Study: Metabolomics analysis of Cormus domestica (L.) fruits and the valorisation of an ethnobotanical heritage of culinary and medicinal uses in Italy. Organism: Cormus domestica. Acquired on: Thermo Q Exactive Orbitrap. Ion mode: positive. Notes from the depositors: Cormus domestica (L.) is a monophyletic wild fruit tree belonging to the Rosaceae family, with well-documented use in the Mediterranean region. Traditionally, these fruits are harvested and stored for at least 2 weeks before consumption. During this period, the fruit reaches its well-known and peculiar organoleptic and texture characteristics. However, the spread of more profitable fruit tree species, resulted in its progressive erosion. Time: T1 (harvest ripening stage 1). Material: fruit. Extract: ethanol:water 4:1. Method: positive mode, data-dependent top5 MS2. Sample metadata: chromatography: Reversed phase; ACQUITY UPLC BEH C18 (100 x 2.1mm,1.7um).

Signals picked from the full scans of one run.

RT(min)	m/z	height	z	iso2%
11.84	645.5420	6.9e5	1	-
11.85	677.5685	1.6e6	-	-
11.85	877.6315	5.6e5	-	-
11.85	116.9902	5.6e5	-	-
11.87	205.0569	9.1e5	-	-
11.88	703.5844	1.4e6	-	-
11.89	162.9915	9.7e5	-	-
11.91	149.0230	1.7e6	-	-
11.95	762.5040	6.3e6	-	-
11.95	389.7380	4.1e6	-	-
11.95	410.7616	3.7e6	2	-
11.95	872.5379	3.0e6	1	-
11.95	141.9584	7.8e5	-	-
12.00	592.4568	6.0e6	-	-
12.00	585.3549	4.1e6	1	-
12.00	620.4882	2.6e6	-	-
12.00	313.2736	1.2e6	-	-
12.00	705.3556	1.2e6	-	-
12.00	959.6572	1.0e6	-	-
12.00	337.2728	8.6e5	-	-
12.01	801.5483	6.7e6	1	-
12.01	637.3683	5.8e6	1	-
12.01	631.3509	1.6e6	-	-
12.01	325.2031	6.5e5	-	-
12.03	736.5421	4.2e6	1	-
12.03	708.5113	3.9e6	1	-
12.03	492.4409	1.8e6	-	-
12.04	513.3703	2.7e6	-	-
12.05	169.0467	6.2e5	-	-
12.07	141.9584	1.0e6	-	-
12.07	135.0025	6.0e5	-	-
12.08	763.5838	1.5e6	-	-
12.08	201.0367	1.3e6	-	-
12.08	108.0806	8.1e5	-	-
12.08	643.5628	6.5e5	-	-
12.08	116.9900	5.9e5	-	-
12.12	659.5215	9.0e5	1	-
12.12	149.0060	8.6e5	-	-
12.12	267.0325	5.5e5	-	-
12.12	191.0314	5.3e5	-	-
12.16	738.5039	6.7e6	1	-
12.16	398.7616	4.7e6	2	-
12.16	848.5380	4.3e6	1	-
12.16	760.4859	1.6e6	-	-
12.16	390.7728	9.1e5	-	-
12.17	377.7381	4.9e6	2	-
12.19	806.5664	2.9e6	-	-
12.20	305.1570	8.8e5	-	-
12.20	669.5788	8.3e5	1	-
12.21	213.1458	1.9e6	-	-
12.21	227.9545	1.1e6	-	-
12.23	237.1457	9.6e5	-	-
12.23	149.0068	8.8e5	-	-
12.24	777.5479	1.2e6	-	-
12.24	116.9815	7.0e5	-	-
12.25	941.6159	2.4e6	1	-
12.25	587.4641	7.1e5	-	-
12.28	120.1017	9.4e5	-	-
12.28	340.9316	5.6e5	-	-
12.29	187.0575	8.1e5	-	-
12.29	186.0452	6.6e5	-	-
12.30	566.8882	1.4e6	-	-
12.30	634.8755	1.0e6	-	-
12.30	149.0182	6.8e5	-	-
12.30	209.0782	6.2e5	-	-
12.32	628.8585	8.4e5	-	-
12.33	236.0713	1.6e6	-	-
12.33	217.0680	8.5e5	-	-
12.34	281.0481	3.4e6	-	-
12.34	967.6315	1.2e6	-	-
12.34	245.1146	7.3e5	-	-
12.36	225.1094	1.6e6	-	-
12.36	141.9584	8.8e5	-	-
12.36	215.1251	7.1e5	-	-
12.37	633.5423	1.9e6	-	-
12.38	655.4693	3.7e6	1	-
12.38	613.4799	2.1e6	1	-
12.38	634.5422	1.6e6	-	-
12.38	617.5134	9.3e5	-	-
12.40	281.1721	6.5e5	-	-
12.41	204.9568	1.6e6	-	-
12.41	261.1306	1.3e6	-	-
12.41	141.9582	8.0e5	-	-
12.42	297.1960	1.4e6	-	-
12.42	149.0060	9.8e5	-	-
12.42	180.1355	7.1e5	-	-
12.43	782.5663	1.6e6	-	-
12.43	193.0832	5.4e5	-	-
12.45	116.1432	3.6e6	-	-
12.45	760.5844	1.9e6	1	-
12.45	229.1407	7.6e5	-	-
12.46	335.1250	6.1e5	-	-
12.47	838.6368	2.4e6	-	-
12.47	786.6003	1.6e6	1	-
12.47	353.1451	7.7e5	-	-
12.49	217.1043	2.1e6	-	-
12.49	301.0751	8.4e5	-	-
12.50	356.9091	3.0e6	-	-
12.50	241.1407	1.2e6	-	-
12.50	341.1568	9.0e5	-	-
12.51	239.1614	1.6e6	-	-
12.53	149.0064	9.1e5	-	-
12.53	199.0937	6.9e5	-	-
12.54	808.5822	1.3e6	1	-
12.54	162.9915	1.1e6	-	-
12.54	181.0832	1.0e6	-	-
12.54	491.4428	9.0e5	-	-
12.54	412.7772	7.6e5	-	-
12.54	770.8502	5.6e5	-	-
12.55	86.0963	9.1e5	-	-
12.55	133.0395	5.4e5	-	-
12.56	448.8628	1.4e6	-	-
12.56	149.0182	8.3e5	-	-
12.56	589.4796	6.9e5	-	-
12.58	75.0997	1.3e6	-	-
12.58	560.8712	1.1e6	-	-
12.59	173.0782	2.4e6	-	-
12.59	128.1432	7.2e5	-	-
12.63	560.5031	1.2e6	-	-
12.64	548.5032	4.5e6	1	-
12.64	576.5345	2.2e6	1	-
12.64	475.4143	1.6e6	-	-
12.64	131.1622	1.3e6	-	-
12.64	702.8630	8.0e5	-	-
12.66	631.4692	4.0e6	1	-
12.66	610.5401	1.7e6	-	-
12.66	817.6101	1.2e6	1	-
12.66	683.4830	1.2e6	-	-
12.66	313.2734	9.8e5	-	-
12.66	387.0566	9.2e5	-	-
12.66	149.0063	9.0e5	-	-
12.66	337.2727	8.1e5	-	-
12.66	133.0291	6.0e5	-	-
12.67	223.0936	5.8e5	-	-
12.68	852.6526	1.4e6	1	-
12.68	89.1153	7.9e5	-	-
12.70	294.9387	4.1e6	-	-
12.70	149.0188	7.4e5	-	-
12.70	171.0625	5.3e5	-	-
12.71	657.4846	2.3e6	-	-
12.71	168.9956	1.6e6	-	-
12.71	255.1563	1.6e6	-	-
12.71	136.0732	6.2e5	-	-
12.71	169.0830	5.9e5	-	-
12.72	893.7192	6.5e5	-	-
12.73	430.9134	3.1e6	1	-
12.73	498.9008	1.9e6	-	-
12.73	197.0782	1.0e6	-	-
12.73	249.1571	6.3e5	-	-
12.73	213.1092	6.1e5	-	-
12.75	157.0833	4.7e6	-	-
12.75	676.5843	2.8e6	1	-
12.76	492.8838	1.6e6	-	-
12.76	239.1251	1.6e6	-	-
12.76	162.9914	1.0e6	-	-
12.76	216.9224	9.8e5	-	-
12.76	551.4429	7.1e5	-	-
12.76	696.8460	6.4e5	-	-
12.76	516.8503	5.9e5	-	-
12.77	362.9260	4.3e6	-	-
12.77	424.8963	2.5e6	-	-
12.77	149.0230	2.0e6	-	-
12.77	80.9477	7.3e5	-	-
12.77	645.5785	6.6e5	-	-
12.79	237.1094	1.1e6	-	-
12.80	236.9067	6.5e5	-	-
12.80	245.0782	6.0e5	-	-
12.81	172.9868	7.4e5	-	-
12.81	116.9900	6.4e5	-	-
12.81	384.8711	5.4e5	-	-
12.83	161.0563	5.8e5	-	-
12.84	312.8882	3.8e6	-	-
12.84	302.1442	2.3e6	-	-
12.85	380.8755	1.4e6	-	-
12.85	304.8943	8.0e5	-	-
12.86	253.1407	1.7e6	-	-
12.86	141.0884	1.1e6	-	-
12.86	450.8595	7.9e5	-	-
12.86	289.9252	5.3e5	-	-
12.88	139.0728	8.5e5	-	-
12.88	242.9253	7.4e5	-	-
12.88	505.4584	7.0e5	-	-
12.88	255.1199	5.7e5	-	-
12.88	452.8584	5.5e5	-	-
12.89	269.1357	5.5e5	-	-
12.90	919.7348	1.2e6	1	-
12.92	242.2839	1.8e6	-	-
12.92	441.8203	7.5e5	-	-
12.93	866.6679	3.7e6	1	17
12.93	173.0418	9.4e5	-	-
12.94	129.0300	2.1e6	-	-
12.94	382.8723	8.5e5	-	-
12.94	486.8667	8.1e5	-	-
12.96	171.0989	3.5e6	-	-
12.96	201.1095	2.5e6	-	-
12.96	314.8851	2.1e6	1	-
12.96	859.6397	7.1e5	-	-
12.97	185.1146	5.2e6	-	-
12.97	105.0395	5.1e6	-	-
12.97	879.7399	1.7e6	-	-
